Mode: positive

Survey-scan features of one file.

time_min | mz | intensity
17.57 | 600.543 | 5.8e1
17.57 | 559.492 | 5.2e1
17.57 | 447.909 | 2.6e1
17.57 | 497.478 | 2.3e1
17.57 | 784.720 | 2.2e1
17.57 | 479.429 | 1.9e1
17.58 | 698.655 | 5.4e1
17.58 | 669.609 | 5.2e1
17.59 | 553.545 | 6.4e1
17.59 | 549.516 | 5.5e1
17.59 | 627.551 | 5.1e1
17.59 | 527.530 | 3.5e1
17.59 | 693.704 | 3.2e1
17.59 | 555.444 | 2.0e1
17.59 | 476.410 | 1.2e1
17.60 | 683.621 | 4.5e1
17.60 | 768.731 | 2.5e1
17.61 | 535.494 | 5.0e1
17.61 | 523.500 | 4.2e1
17.61 | 186.152 | 3.5e1
17.61 | 1142.737 | 2.7e1
17.61 | 775.763 | 2.0e1
17.61 | 401.938 | 4.6e1
17.61 | 666.820 | 4.2e1
17.61 | 129.992 | 3.7e1
17.61 | 462.856 | 2.8e1
17.61 | 742.508 | 2.5e1
17.61 | 769.687 | 1.8e1
17.62 | 469.924 | 5.7e1
17.62 | 708.503 | 2.3e1
17.62 | 355.281 | 1.9e1
17.63 | 668.613 | 5.6e1
17.63 | 870.775 | 5.5e1
17.64 | 1006.745 | 4.6e1
17.64 | 326.876 | 3.1e1
17.64 | 907.825 | 2.8e1
17.64 | 1278.698 | 2.7e1
17.65 | 640.605 | 6.6e1
17.65 | 938.782 | 4.4e1
17.65 | 530.840 | 3.1e1
17.65 | 766.727 | 2.7e1
17.65 | 1654.663 | 1.8e1
17.66 | 591.567 | 7.3e1
17.66 | 654.634 | 6.2e1
17.66 | 700.660 | 6.1e1
17.66 | 802.789 | 5.9e1
17.66 | 498.509 | 4.5e1
17.66 | 1382.742 | 4.3e1
17.66 | 1142.722 | 3.6e1
17.66 | 527.546 | 2.1e1
17.66 | 1246.753 | 5.5e1
17.66 | 1314.768 | 5.1e1
17.66 | 525.513 | 4.7e1
17.66 | 1081.796 | 2.9e1
17.66 | 1111.806 | 2.4e1
17.66 | 763.512 | 2.1e1
17.67 | 1246.771 | 7.0e1
17.67 | 601.532 | 6.5e1
17.67 | 1178.784 | 6.1e1
17.67 | 671.619 | 5.6e1
17.67 | 809.853 | 5.0e1
17.67 | 399.302 | 2.7e1
17.67 | 294.941 | 2.6e1
17.67 | 1058.757 | 1.7e1
17.68 | 573.508 | 5.1e1
17.68 | 877.853 | 4.5e1
17.68 | 945.827 | 4.3e1
17.68 | 1210.731 | 3.8e1
17.68 | 569.593 | 3.4e1
17.68 | 567.898 | 3.2e1
17.68 | 517.445 | 2.5e1
17.68 | 876.791 | 2.3e1
17.68 | 422.335 | 2.0e1
17.69 | 672.642 | 7.2e1
17.69 | 665.667 | 7.0e1
17.69 | 716.692 | 6.0e1
17.69 | 614.565 | 5.9e1
17.69 | 698.632 | 5.9e1
17.69 | 699.645 | 5.2e1
17.69 | 612.637 | 4.7e1
17.69 | 1314.747 | 4.4e1
17.69 | 157.088 | 1.8e1
17.70 | 469.927 | 5.9e1
17.70 | 741.870 | 5.1e1
17.70 | 730.707 | 5.1e1
17.70 | 840.836 | 2.6e1
17.70 | 611.506 | 2.6e1
17.70 | 447.906 | 2.4e1
17.70 | 923.810 | 2.4e1
17.71 | 553.537 | 6.2e1
17.71 | 802.778 | 5.7e1
17.71 | 498.496 | 5.3e1
17.71 | 613.536 | 4.8e1
17.71 | 713.669 | 3.5e1
17.71 | 786.814 | 3.3e1
17.72 | 526.526 | 7.0e1
17.72 | 691.683 | 5.3e1
17.72 | 544.487 | 4.5e1
17.72 | 938.764 | 4.5e1
17.72 | 605.892 | 4.4e1
17.72 | 542.550 | 4.0e1
17.72 | 1382.727 | 3.8e1
17.72 | 484.489 | 3.2e1
17.72 | 687.424 | 2.4e1
17.72 | 686.459 | 1.7e1
17.72 | 615.565 | 5.7e1
17.72 | 494.472 | 3.7e1
17.72 | 509.476 | 3.3e1
17.72 | 513.521 | 2.6e1
17.73 | 496.481 | 4.9e1
17.73 | 523.494 | 4.7e1
17.73 | 726.692 | 3.9e1
17.73 | 693.710 | 3.9e1
17.73 | 492.460 | 3.0e1
17.74 | 657.597 | 6.4e1
17.74 | 520.480 | 6.0e1
17.74 | 537.908 | 4.5e1
17.74 | 413.270 | 4.0e1
17.74 | 393.299 | 2.2e1
17.75 | 600.544 | 6.3e1
17.75 | 685.632 | 5.5e1
17.75 | 512.517 | 5.5e1
17.75 | 532.484 | 5.3e1
17.75 | 521.478 | 4.4e1
17.75 | 689.668 | 4.3e1
17.75 | 738.686 | 4.1e1
17.75 | 741.881 | 3.9e1
17.75 | 528.541 | 3.5e1
17.75 | 725.654 | 3.3e1
17.75 | 493.449 | 2.8e1
17.75 | 839.830 | 2.5e1
17.75 | 771.695 | 2.3e1
17.75 | 768.713 | 2.2e1
17.76 | 686.652 | 6.9e1
17.76 | 586.534 | 6.4e1
17.76 | 655.600 | 6.4e1
17.76 | 535.491 | 6.4e1
17.76 | 549.519 | 6.3e1
17.76 | 684.637 | 6.3e1
17.76 | 567.553 | 6.1e1
17.76 | 547.486 | 4.6e1
17.76 | 732.725 | 4.5e1
17.76 | 639.658 | 4.3e1
17.76 | 1178.790 | 3.8e1
17.76 | 703.887 | 2.5e1
17.76 | 378.907 | 1.8e1
17.77 | 629.572 | 7.1e1
17.77 | 563.527 | 7.0e1
17.77 | 560.513 | 6.9e1
17.77 | 601.541 | 6.8e1
17.77 | 561.511 | 6.5e1
17.77 | 539.527 | 5.7e1
17.77 | 530.456 | 3.6e1
17.77 | 105.954 | 2.8e1
17.77 | 810.817 | 1.8e1
17.77 | 675.648 | 7.0e1
17.77 | 614.568 | 6.6e1
17.77 | 677.665 | 6.5e1
17.77 | 700.665 | 6.0e1
17.77 | 712.666 | 5.2e1
17.77 | 533.474 | 3.9e1
17.78 | 656.597 | 6.5e1
17.78 | 611.630 | 5.4e1
17.78 | 468.448 | 2.6e1
17.78 | 443.332 | 2.5e1
17.78 | 501.395 | 2.0e1
17.78 | 449.370 | 1.8e1
17.78 | 818.745 | 1.7e1
17.79 | 643.589 | 7.3e1
17.79 | 718.720 | 6.9e1
17.79 | 670.625 | 6.4e1
17.79 | 129.986 | 3.0e1
17.80 | 599.647 | 2.7e1
17.81 | 566.717 | 3.5e1
17.82 | 304.887 | 7.0e1
17.82 | 284.912 | 6.3e1
17.82 | 375.786 | 6.2e1
17.82 | 103.506 | 6.1e1
17.82 | 137.966 | 5.5e1
17.83 | 410.789 | 5.8e1
17.83 | 121.960 | 4.8e1
17.83 | 361.808 | 2.4e1
17.83 | 165.986 | 7.2e1
17.83 | 183.962 | 4.3e1
17.83 | 434.722 | 4.1e1
17.84 | 169.978 | 6.7e1
17.84 | 358.812 | 6.4e1
17.84 | 145.931 | 5.6e1
17.84 | 108.964 | 4.0e1
17.84 | 163.990 | 2.5e1
17.86 | 283.912 | 2.7e1
17.86 | 321.887 | 2.1e1
17.86 | 329.821 | 1.4e1
17.87 | 420.792 | 5.6e1
17.87 | 195.990 | 1.3e1
17.88 | 254.915 | 6.5e1
17.88 | 239.889 | 6.3e1
17.88 | 217.863 | 1.8e1
17.88 | 133.929 | 6.7e1
17.89 | 109.022 | 1.9e1
17.89 | 387.804 | 1.5e1
17.89 | 413.748 | 1.4e1
17.90 | 425.765 | 3.6e1
17.90 | 492.718 | 1.8e1
17.91 | 256.892 | 4.4e1
17.92 | 287.888 | 6.8e1
17.92 | 453.789 | 6.3e1
17.92 | 363.791 | 4.3e1
17.92 | 277.864 | 2.5e1
17.92 | 525.709 | 1.4e1
17.92 | 556.679 | 1.3e1
17.93 | 156.968 | 6.2e1
17.93 | 110.520 | 4.7e1
17.93 | 129.955 | 2.6e1
17.93 | 148.471 | 1.4e1
17.94 | 114.968 | 7.1e1
17.94 | 176.967 | 2.3e1
17.94 | 171.995 | 6.7e1
17.94 | 350.869 | 3.5e1
17.94 | 263.870 | 3.1e1
17.94 | 304.883 | 3.0e1
17.94 | 122.966 | 1.6e1
17.94 | 532.685 | 1.3e1
17.95 | 305.868 | 6.3e1
17.95 | 310.847 | 3.8e1
17.95 | 309.842 | 3.2e1
17.95 | 131.973 | 3.0e1
17.95 | 145.981 | 2.3e1
17.95 | 140.962 | 2.3e1
17.96 | 112.959 | 6.8e1
17.96 | 210.924 | 5.2e1
17.96 | 300.897 | 2.7e1
17.96 | 307.850 | 1.9e1
17.96 | 423.784 | 1.4e1
17.97 | 210.929 | 6.9e1
17.97 | 414.747 | 6.3e1
17.97 | 133.973 | 3.2e1
17.97 | 503.766 | 2.6e1
17.97 | 127.454 | 2.0e1
17.97 | 537.712 | 1.7e1
17.98 | 185.961 | 5.8e1
17.98 | 386.831 | 5.1e1
17.98 | 455.767 | 3.4e1
17.98 | 153.950 | 2.1e1
17.98 | 206.438 | 1.9e1
17.98 | 339.855 | 1.6e1
17.98 | 125.962 | 1.3e1
17.99 | 338.843 | 7.1e1
17.99 | 236.947 | 3.8e1
17.99 | 607.660 | 2.9e1
17.99 | 308.864 | 2.0e1
17.99 | 173.950 | 1.6e1
17.99 | 699.633 | 1.5e1
17.99 | 232.958 | 1.4e1
17.99 | 583.725 | 1.2e1
18.00 | 165.448 | 6.5e1
18.00 | 138.999 | 1.8e1
18.00 | 241.388 | 1.6e1
18.01 | 386.837 | 5.3e1
18.01 | 455.780 | 2.7e1
18.01 | 136.460 | 2.0e1
18.02 | 112.015 | 3.8e1
18.02 | 195.923 | 1.6e1
18.03 | 259.892 | 4.8e1
18.03 | 304.889 | 2.6e1
18.03 | 502.742 | 1.3e1
18.03 | 427.770 | 1.2e1
18.04 | 185.915 | 2.1e1
18.04 | 191.934 | 2.1e1
18.04 | 230.886 | 1.7e1
18.04 | 144.932 | 1.7e1
18.04 | 103.955 | 1.5e1
18.05 | 259.885 | 3.6e1
18.05 | 134.475 | 2.1e1
18.05 | 411.775 | 1.6e1
18.05 | 199.985 | 1.5e1
18.05 | 115.966 | 4.4e1
18.05 | 656.616 | 1.0e1
18.06 | 125.469 | 2.1e1
18.06 | 398.763 | 1.9e1
18.06 | 458.739 | 1.3e1
18.07 | 363.794 | 3.0e1
18.07 | 125.473 | 2.0e1
18.07 | 126.972 | 1.9e1
18.08 | 249.390 | 2.0e1
18.08 | 307.861 | 1.8e1
18.08 | 129.947 | 1.3e1
18.09 | 275.887 | 2.8e1
18.09 | 579.656 | 1.7e1
18.09 | 335.868 | 1.7e1
18.09 | 211.929 | 1.3e1
18.11 | 293.849 | 7.1e1
18.12 | 259.885 | 2.8e1
18.12 | 276.893 | 2.4e1
18.12 | 244.871 | 2.1e1
18.12 | 166.449 | 1.8e1
18.12 | 242.881 | 1.0e1
18.13 | 139.965 | 6.6e1
18.13 | 305.866 | 3.8e1
18.13 | 117.933 | 2.5e1
18.13 | 100.509 | 2.5e1
18.13 | 562.660 | 1.4e1
18.13 | 361.807 | 1.1e1
18.14 | 144.937 | 1.8e1
18.14 | 134.478 | 1.4e1
18.14 | 136.465 | 1.3e1
18.14 | 108.964 | 1.2e1
18.15 | 144.987 | 2.0e1
18.15 | 412.767 | 1.7e1
18.15 | 277.862 | 1.3e1
18.16 | 364.791 | 1.1e1
18.16 | 195.923 | 1.8e1
18.16 | 103.954 | 1.1e1
18.18 | 114.969 | 6.1e1
18.19 | 338.848 | 4.7e1
18.20 | 169.980 | 1.6e1
18.21 | 275.883 | 2.4e1
18.21 | 256.887 | 2.0e1
18.21 | 140.966 | 1.6e1
18.21 | 386.837 | 1.4e1
18.22 | 339.835 | 1.1e1
18.23 | 144.934 | 2.1e1
18.25 | 139.966 | 4.4e1
18.25 | 244.867 | 1.3e1
18.28 | 145.933 | 3.9e1
18.28 | 112.958 | 2.8e1
18.29 | 234.947 | 2.9e1
18.29 | 275.888 | 2.5e1
18.30 | 146.939 | 1.2e1
18.32 | 114.971 | 4.1e1
18.33 | 193.921 | 6.3e1
18.33 | 165.446 | 1.3e1
18.34 | 140.955 | 1.4e1
18.35 | 111.970 | 3.0e1
18.35 | 135.944 | 1.9e1
18.35 | 210.924 | 1.6e1
18.35 | 131.932 | 1.0e1
18.36 | 408.784 | 1.5e1
18.37 | 128.952 | 6.8e1
18.37 | 159.967 | 4.4e1
18.37 | 139.969 | 3.5e1
18.38 | 246.865 | 5.0e1
18.38 | 244.864 | 1.0e1
18.38 | 182.979 | 5.3e1
18.39 | 135.946 | 2.1e1
18.39 | 195.919 | 1.2e1
18.41 | 143.960 | 4.3e1
18.43 | 145.932 | 4.2e1
18.43 | 310.853 | 1.5e1
18.46 | 128.950 | 5.1e1
18.46 | 236.951 | 1.2e1
18.48 | 263.862 | 2.2e1
18.48 | 241.883 | 1.4e1
18.51 | 100.935 | 1.8e1
18.52 | 130.970 | 7.2e1
18.52 | 258.891 | 4.4e1
18.52 | 193.923 | 4.2e1
18.55 | 114.968 | 1.7e1
18.58 | 143.960 | 3.7e1
18.58 | 310.849 | 1.8e1
18.58 | 140.959 | 1.2e1
18.59 | 126.959 | 1.0e1
18.59 | 100.933 | 1.8e1
18.61 | 107.951 | 1.9e1
18.63 | 146.938 | 2.4e1
18.63 | 262.860 | 1.3e1
18.65 | 159.964 | 2.5e1
18.65 | 142.959 | 2.7e1
18.68 | 118.944 | 6.9e1
18.69 | 135.946 | 3.0e1
18.70 | 146.936 | 2.0e1
18.70 | 262.864 | 1.4e1
18.73 | 107.956 | 1.6e1
18.76 | 114.971 | 1.8e1
18.76 | 111.972 | 1.3e1
18.76 | 128.952 | 4.8e1
18.76 | 145.933 | 4.8e1
18.76 | 163.944 | 1.3e1
18.80 | 159.959 | 2.2e1
18.81 | 107.951 | 2.5e1
18.82 | 146.937 | 2.5e1
18.83 | 246.863 | 1.3e1
18.87 | 139.961 | 1.7e1
18.89 | 117.936 | 4.9e1
18.89 | 107.955 | 2.0e1
18.90 | 143.958 | 3.2e1
18.91 | 258.882 | 2.1e1
18.92 | 263.865 | 1.6e1
18.93 | 107.952 | 1.9e1
18.95 | 163.940 | 1.6e1
18.95 | 246.868 | 1.1e1
18.96 | 145.930 | 5.2e1
18.97 | 135.949 | 3.5e1
18.97 | 139.967 | 1.8e1
18.98 | 142.963 | 2.1e1
18.98 | 246.862 | 1.3e1
19.01 | 114.972 | 1.4e1
19.03 | 146.935 | 2.1e1
19.03 | 114.966 | 1.6e1
19.04 | 142.959 | 1.6e1
